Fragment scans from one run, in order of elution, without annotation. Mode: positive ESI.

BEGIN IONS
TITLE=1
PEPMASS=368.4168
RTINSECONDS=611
226.9496 100
298.9657 100
183.0604 95
272.2314 95
90.9788 93
366.1371 80
101.0845 75
303.1163 72
301.2053 70
230.9879 65
167.0290 63
236.9889 63
323.9093 57
245.0744 55
280.9756 52
286.9739 52
352.2266 52
366.2043 52
235.0251 50
239.9813 50
330.9867 50
177.1658 47
END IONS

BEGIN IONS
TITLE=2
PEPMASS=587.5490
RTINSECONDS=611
587.5510 100
584.3918 10
494.8996 5
216.9162 5
342.7254 5
152.9730 4
563.0059 4
268.9392 4
288.9428 4
394.9126 4
568.3007 4
95.0874 4
461.7780 4
477.2297 4
383.0320 4
318.9190 3
479.2904 3
584.4377 3
571.5273 3
284.3105 3
301.1452 3
538.3785 3
END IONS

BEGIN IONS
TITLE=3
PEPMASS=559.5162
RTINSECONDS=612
559.5198 100
557.4979 21
557.5322 11
352.9026 11
226.9449 11
158.9616 10
557.4312 9
216.9255 8
204.9852 8
213.1159 7
302.2729 7
138.1257 7
329.1549 7
165.1296 7
243.0596 7
353.1497 6
539.4125 6
557.9205 6
81.0707 6
540.4393 6
557.1353 6
190.0194 5
END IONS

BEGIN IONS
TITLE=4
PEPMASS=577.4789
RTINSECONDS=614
575.4142 100
326.3727 52
282.2766 32
574.3900 31
195.9705 27
508.9436 26
575.2852 22
368.0217 21
372.1640 21
560.0461 21
129.0619 18
574.4904 17
167.0443 17
522.9722 17
575.5448 17
263.9316 16
220.9532 15
90.9783 15
236.9969 15
298.3508 15
541.2769 15
208.9073 14
END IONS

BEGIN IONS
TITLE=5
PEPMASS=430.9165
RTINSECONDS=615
226.9499 100
90.9761 31
429.3197 28
158.9631 18
311.2952 12
428.3164 11
227.9542 9
294.9394 7
428.2275 6
132.0054 6
260.9734 5
298.9384 5
275.1720 5
346.3442 5
338.3846 5
365.0024 5
181.1075 4
216.0810 4
182.8941 4
371.1435 4
372.9660 4
428.2815 4
END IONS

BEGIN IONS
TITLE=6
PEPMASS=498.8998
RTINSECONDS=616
226.9509 100
90.9771 70
496.8295 69
362.9305 26
158.9615 26
496.3270 17
496.2789 14
497.3161 14
403.1981 12
120.0789 12
271.3210 11
204.0903 10
200.1041 10
382.2138 10
212.2133 9
311.2132 9
372.2094 9
331.0950 9
443.3468 9
262.9872 9
459.0429 9
495.8154 9
END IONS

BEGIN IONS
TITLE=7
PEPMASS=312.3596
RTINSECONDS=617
312.3626 100
100.1130 7
107.9666 6
89.0581 5
205.0764 5
158.9666 5
270.9861 5
271.0332 5
310.3188 4
269.0024 4
159.9670 4
243.9098 4
242.9809 3
269.9943 3
296.3264 3
178.0575 3
216.1315 3
90.9773 3
END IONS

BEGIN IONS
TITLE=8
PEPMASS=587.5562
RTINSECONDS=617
584.3923 100
584.7358 62
224.2159 54
218.9203 41
229.1345 37
231.0936 36
522.0793 36
585.5345 36
195.9724 35
217.0787 35
158.9596 34
89.0617 32
565.0185 32
583.0662 32
347.1883 31
376.9070 29
420.8676 29
291.0939 28
294.9333 28
516.3842 27
541.9283 27
213.1098 26
END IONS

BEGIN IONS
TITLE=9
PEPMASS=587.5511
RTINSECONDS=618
587.5435 100
226.9540 7
584.9124 6
583.9067 6
195.9667 5
273.1819 5
585.3468 4
314.0862 4
338.8329 4
554.3647 4
585.3879 4
164.0689 4
298.0125 3
327.7560 3
341.9857 3
326.0009 3
493.4087 3
496.9999 3
585.4936 3
158.9639 3
169.0302 3
216.9231 3
END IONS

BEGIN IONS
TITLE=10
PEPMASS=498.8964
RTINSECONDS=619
226.9503 100
496.8298 18
90.9749 14
158.9640 12
497.3302 12
496.3659 12
87.0452 11
362.9305 11
495.8118 11
496.5113 9
316.1707 8
137.0487 8
479.4094 8
162.9013 6
396.8451 6
435.2514 6
140.9885 6
351.1775 6
496.4219 6
164.0838 6
447.8720 6
195.9732 6
END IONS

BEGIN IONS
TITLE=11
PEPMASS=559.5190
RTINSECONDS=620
559.5231 100
557.5026 10
226.9523 8
557.4193 6
556.5343 4
556.3942 3
294.9398 3
515.3205 3
540.1744 3
216.9268 3
556.3593 3
287.0393 3
556.4444 2
257.9916 2
422.0087 2
175.0760 2
255.2317 2
313.2190 2
354.9837 2
423.0538 2
473.3968 2
270.2789 2
END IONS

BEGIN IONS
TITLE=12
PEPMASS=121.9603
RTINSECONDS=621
82.0671 100
98.9499 50
END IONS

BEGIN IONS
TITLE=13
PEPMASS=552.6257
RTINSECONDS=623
550.6295 100
298.3459 7
END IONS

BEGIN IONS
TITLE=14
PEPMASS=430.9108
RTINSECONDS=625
226.9507 100
158.9632 36
429.3208 31
429.2867 26
296.8951 6
389.2530 6
90.9749 6
294.9435 5
363.9379 5
178.0958 5
311.2874 5
250.9521 4
312.3024 4
167.0690 4
END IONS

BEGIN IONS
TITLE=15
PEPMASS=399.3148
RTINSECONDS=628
397.0656 100
248.2616 95
133.0574 89
397.1652 84
263.9579 76
358.1495 76
397.2625 61
325.1281 58
354.9344 58
263.1134 55
265.1449 55
298.3083 55
361.0327 55
195.9680 53
343.2449 53
397.3663 53
245.1125 50
217.1058 45
311.2957 45
338.1151 45
259.1231 42
332.9754 42
END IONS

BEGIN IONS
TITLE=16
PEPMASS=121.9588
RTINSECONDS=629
98.9512 100
82.0638 90
END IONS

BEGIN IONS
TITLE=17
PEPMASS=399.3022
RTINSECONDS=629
397.2891 100
195.9669 33
226.9585 32
387.3054 31
302.8243 29
162.9995 26
273.1455 25
262.0436 24
87.9797 23
206.2246 23
355.2022 23
396.9895 23
271.1850 22
203.1202 21
263.9491 21
332.2020 21
343.2130 21
206.9178 19
255.0670 19
397.4467 19
319.2167 18
195.0634 17
END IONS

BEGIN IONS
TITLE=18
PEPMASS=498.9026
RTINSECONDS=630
226.9526 100
158.9652 39
496.3298 38
90.9769 24
362.9255 17
497.3273 14
242.2882 10
495.5775 10
87.9819 9
496.5065 9
496.5727 8
149.0167 8
439.0485 8
281.1075 8
497.1872 8
159.9688 7
215.9980 7
385.2583 7
496.4316 7
497.2573 7
181.0810 6
271.0612 6
END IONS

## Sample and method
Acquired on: impact
Method: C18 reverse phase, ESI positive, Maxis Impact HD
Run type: blank
Study: Malawi Legume Study
Accession: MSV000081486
